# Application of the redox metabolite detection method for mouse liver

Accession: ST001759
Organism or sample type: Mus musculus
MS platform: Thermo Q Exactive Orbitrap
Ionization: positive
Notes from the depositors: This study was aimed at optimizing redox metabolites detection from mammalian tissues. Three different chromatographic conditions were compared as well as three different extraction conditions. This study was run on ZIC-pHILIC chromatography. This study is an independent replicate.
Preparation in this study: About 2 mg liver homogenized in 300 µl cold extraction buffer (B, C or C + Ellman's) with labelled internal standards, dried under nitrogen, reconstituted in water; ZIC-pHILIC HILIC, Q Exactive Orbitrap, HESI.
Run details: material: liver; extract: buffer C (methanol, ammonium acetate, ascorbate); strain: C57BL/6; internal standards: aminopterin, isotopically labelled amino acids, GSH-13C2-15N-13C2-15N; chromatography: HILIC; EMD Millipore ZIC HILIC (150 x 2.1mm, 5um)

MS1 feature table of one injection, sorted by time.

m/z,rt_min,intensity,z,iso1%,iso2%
310.113,10.03,3.1e5,-,-,-
120.066,10.03,1.4e5,-,-,-
339.070,10.03,9.5e4,-,-,-
482.198,10.03,8.0e4,-,-,-
292.102,10.03,7.9e4,-,-,-
325.113,10.03,6.6e4,-,-,-
541.021,10.03,6.5e4,-,-,-
449.366,10.03,3.2e4,-,-,-
335.064,10.07,2.4e5,-,-,-
752.071,10.07,1.3e5,-,-,-
774.053,10.07,7.7e4,-,-,-
275.052,10.07,7.3e4,-,-,-
238.092,10.07,4.9e4,-,-,-
174.040,10.07,4.8e4,-,-,-
115.123,10.07,4.7e4,-,-,-
232.037,10.07,3.0e4,-,-,-
212.043,10.10,2.6e5,-,-,-
97.028,10.10,2.5e5,-,-,-
213.016,10.10,2.3e5,-,-,-
671.061,10.10,2.2e5,1,26,-
649.078,10.10,1.9e5,-,-,-
342.069,10.10,9.5e4,-,-,-
370.101,10.10,9.1e4,-,-,-
168.066,10.10,9.1e4,-,-,-
196.073,10.10,9.0e4,-,-,-
145.061,10.10,5.6e4,-,-,-
151.112,10.10,4.0e4,-,-,-
360.150,10.14,2.6e5,-,-,-
405.009,10.14,2.5e5,-,-,-
422.036,10.14,2.0e5,-,-,-
210.061,10.14,1.1e5,-,-,-
932.124,10.14,1.0e5,-,-,-
142.050,10.14,9.8e4,-,-,-
954.106,10.14,9.4e4,-,-,-
376.145,10.14,8.8e4,-,-,-
388.181,10.14,7.5e4,-,-,-
457.169,10.14,5.7e4,-,-,-
729.044,10.14,5.4e4,-,-,-
187.079,10.14,5.0e4,-,-,-
206.079,10.14,4.6e4,-,-,-
205.072,10.14,4.5e4,-,-,-
215.158,10.14,4.3e4,-,-,-
653.146,10.14,3.9e4,-,-,-
426.991,10.14,3.6e4,-,-,-
600.519,10.14,3.6e4,-,-,-
463.147,10.14,3.5e4,-,-,-
362.999,10.14,3.3e4,-,-,-
291.155,10.14,3.2e4,-,-,-
151.087,10.14,2.8e4,-,-,-
188.055,10.18,2.5e5,-,-,-
369.007,10.18,1.0e5,-,-,-
227.063,10.18,9.2e4,-,-,-
625.115,10.18,8.4e4,-,-,-
646.038,10.18,6.3e4,-,-,-
428.176,10.18,5.6e4,-,-,-
250.188,10.18,5.4e4,-,-,-
128.071,10.18,4.4e4,-,-,-
404.016,10.18,3.8e4,-,-,-
511.097,10.21,2.1e5,-,-,-
652.053,10.21,1.6e5,1,21,-
381.100,10.21,8.6e4,-,-,-
112.051,10.21,6.7e4,-,-,-
465.377,10.21,5.0e4,-,-,-
394.128,10.21,4.9e4,-,-,-
245.061,10.21,4.6e4,-,-,-
324.059,10.21,4.4e4,-,-,-
162.087,10.21,4.3e4,-,-,-
615.154,10.21,4.1e4,-,-,-
358.980,10.21,4.1e4,-,-,-
360.061,10.21,4.0e4,-,-,-
134.081,10.21,3.9e4,-,-,-
233.175,10.21,3.8e4,-,-,-
526.432,10.21,3.6e4,-,-,-
372.066,10.21,3.3e4,-,-,-
336.311,10.21,3.0e4,-,-,-
291.118,10.21,2.5e4,-,-,-
96.044,10.21,2.4e4,-,-,-
260.053,10.25,1.3e5,-,-,-
182.058,10.25,8.9e4,-,-,-
214.969,10.25,6.6e4,-,-,-
280.103,10.25,5.6e4,-,-,-
381.079,10.25,4.7e4,-,-,-
573.492,10.25,4.5e4,-,-,-
273.119,10.25,4.3e4,-,-,-
282.035,10.25,4.1e4,-,-,-
172.072,10.29,2.5e5,-,-,-
191.066,10.29,1.7e5,-,-,-
255.008,10.29,1.5e5,-,-,-
236.998,10.29,7.6e4,-,-,-
450.158,10.29,7.5e4,-,-,-
332.156,10.29,6.2e4,-,-,-
144.987,10.29,5.0e4,-,-,-
255.064,10.29,4.9e4,-,-,-
282.118,10.29,4.2e4,-,-,-
269.044,10.29,4.2e4,-,-,-
168.123,10.29,3.0e4,-,-,-
361.366,10.29,2.8e4,-,-,-
228.018,10.29,2.7e4,-,-,-
82.014,10.29,2.5e4,-,-,-
231.097,10.32,2.9e5,-,-,-
262.103,10.32,2.3e5,-,-,-
439.142,10.32,1.5e5,-,-,-
284.197,10.32,1.4e5,-,-,-
156.987,10.32,9.9e4,-,-,-
261.144,10.32,7.6e4,-,-,-
213.048,10.32,7.0e4,-,-,-
187.071,10.32,6.9e4,-,-,-
492.405,10.32,6.9e4,-,-,-
234.077,10.32,6.7e4,-,-,-
251.034,10.32,6.3e4,-,-,-
358.126,10.32,6.2e4,-,-,-
284.085,10.32,5.9e4,-,-,-
451.007,10.32,5.6e4,-,-,-
416.373,10.32,5.0e4,-,-,-
449.366,10.32,4.1e4,-,-,-
131.118,10.32,3.9e4,-,-,-
472.339,10.32,3.8e4,-,-,-
350.326,10.32,3.8e4,-,-,-
276.166,10.32,3.8e4,-,-,-
158.056,10.32,3.7e4,-,-,-
417.040,10.32,3.7e4,-,-,-
72.081,10.32,3.5e4,-,-,-
166.086,10.32,3.4e4,-,-,-
248.160,10.32,3.3e4,-,-,-
235.056,10.32,3.3e4,-,-,-
776.082,10.32,3.0e4,-,-,-
148.025,10.32,2.7e4,-,-,-
139.018,10.36,1.6e5,-,-,-
126.103,10.36,8.6e4,-,-,-
196.980,10.36,5.5e4,-,-,-
435.300,10.36,4.2e4,-,-,-
488.301,10.36,3.5e4,-,-,-
294.227,10.36,3.5e4,-,-,-
303.177,10.36,3.5e4,-,-,-
293.989,10.36,3.4e4,-,-,-
186.149,10.36,2.9e4,-,-,-
297.058,10.36,2.7e4,-,-,-
200.165,10.36,2.7e4,-,-,-
335.074,10.36,2.7e4,-,-,-
393.018,10.40,2.1e5,-,-,-
275.171,10.40,1.6e5,-,-,-
697.100,10.40,1.5e5,1,18,-
146.165,10.40,1.5e5,-,-,-
235.092,10.40,1.3e5,-,-,-
128.954,10.40,1.1e5,-,-,-
719.083,10.40,1.1e5,-,-,-
292.114,10.40,9.0e4,-,-,-
387.010,10.40,6.7e4,-,-,-
585.046,10.40,5.5e4,-,-,-
231.026,10.40,5.2e4,-,-,-
241.049,10.40,5.2e4,-,-,-
427.031,10.40,5.0e4,-,-,-
449.013,10.40,4.1e4,-,-,-
233.067,10.40,4.1e4,-,-,-
174.992,10.40,3.5e4,-,-,-
394.112,10.40,3.3e4,-,-,-
312.167,10.40,3.0e4,-,-,-
101.060,10.40,2.9e4,-,-,-
357.283,10.40,2.8e4,-,-,-
319.150,10.43,2.5e5,-,-,-
299.121,10.43,2.1e5,-,-,-
364.121,10.43,1.2e5,-,-,-
138.049,10.43,8.8e4,-,-,-
239.014,10.43,5.1e4,-,-,-
176.165,10.43,4.9e4,-,-,-
143.040,10.43,4.4e4,-,-,-
274.990,10.43,4.0e4,-,-,-
238.074,10.43,3.5e4,-,-,-
741.064,10.43,3.2e4,-,-,-
232.154,10.43,3.1e4,-,-,-
232.140,10.47,2.6e5,-,-,-
262.151,10.47,1.7e5,-,-,-
204.134,10.47,5.6e4,-,-,-
259.129,10.47,5.3e4,-,-,-
572.119,10.47,3.5e4,-,-,-
490.073,10.51,1.5e5,-,-,-
185.990,10.51,1.4e5,-,-,-
354.139,10.51,1.2e5,-,-,-
490.995,10.51,9.4e4,-,-,-
512.055,10.51,5.9e4,-,-,-
256.263,10.51,4.1e4,-,-,-
421.322,10.51,3.3e4,-,-,-
141.091,10.51,2.9e4,-,-,-
168.123,10.51,2.7e4,-,-,-
449.366,10.51,2.6e4,-,-,-
186.185,10.51,2.5e4,-,-,-
283.967,10.54,9.1e4,-,-,-
283.045,10.54,8.2e4,-,-,-
221.077,10.54,7.4e4,-,-,-
305.027,10.54,6.8e4,-,-,-
120.966,10.54,6.5e4,-,-,-
234.144,10.54,5.3e4,-,-,-
220.004,10.54,5.2e4,-,-,-
260.011,10.54,3.9e4,-,-,-
217.082,10.54,3.3e4,-,-,-
382.865,10.54,3.3e4,-,-,-
760.582,10.54,3.0e4,-,-,-
332.005,10.54,2.6e4,-,-,-
203.007,10.58,7.8e4,-,-,-
205.035,10.58,4.8e4,-,-,-
